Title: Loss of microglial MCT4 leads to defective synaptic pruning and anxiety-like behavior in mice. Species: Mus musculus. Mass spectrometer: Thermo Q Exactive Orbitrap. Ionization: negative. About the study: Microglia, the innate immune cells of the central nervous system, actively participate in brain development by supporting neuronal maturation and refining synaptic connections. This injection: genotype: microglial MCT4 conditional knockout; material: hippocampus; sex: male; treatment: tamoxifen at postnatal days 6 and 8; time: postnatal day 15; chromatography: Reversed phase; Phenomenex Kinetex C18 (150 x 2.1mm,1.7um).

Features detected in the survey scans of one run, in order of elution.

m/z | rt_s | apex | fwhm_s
276.963 | 31 | 2.9e4 | 2
275.964 | 31 | 2.9e4 | 2
289.981 | 31 | 2.9e4 | 2
587.029 | 31 | 2.2e4 | 2
628.055 | 31 | 2.2e4 | 1
340.061 | 31 | 2.1e4 | 2
393.053 | 31 | 2.0e4 | 1
112.039 | 32 | 9.2e4 | 2
274.966 | 32 | 8.2e4 | 2
330.044 | 32 | 6.7e4 | 1
232.939 | 32 | 6.4e4 | 2
387.035 | 32 | 6.4e4 | 2
479.108 | 32 | 6.4e4 | 1
562.083 | 32 | 6.4e4 | 1
336.050 | 32 | 6.1e4 | 3
608.076 | 32 | 6.0e4 | 3
231.061 | 32 | 5.6e4 | 2
401.050 | 32 | 5.4e4 | 2
67.343 | 32 | 5.1e4 | 1
281.045 | 32 | 4.6e4 | 2
99.044 | 32 | 3.9e4 | 2
536.068 | 32 | 3.9e4 | 1
402.994 | 32 | 3.9e4 | 2
98.954 | 32 | 3.3e4 | 2
435.119 | 32 | 3.2e4 | 2
604.069 | 32 | 3.2e4 | 2
210.028 | 32 | 2.9e4 | 2
588.074 | 32 | 2.3e4 | 1
182.995 | 32 | 2.1e4 | 1
108.036 | 32 | 2.0e4 | 2
194.996 | 32 | 1.9e4 | 1
271.057 | 32 | 1.8e4 | 2
309.039 | 32 | 1.8e4 | 2
535.036 | 32 | 1.8e4 | 1
353.029 | 32 | 1.7e4 | 2
124.006 | 32 | 1.2e4 | 1
240.018 | 32 | 1.1e4 | 1
337.034 | 32 | 1.1e4 | 3
456.052 | 32 | 8.9e4 | 1
268.916 | 32 | 7.8e4 | 1
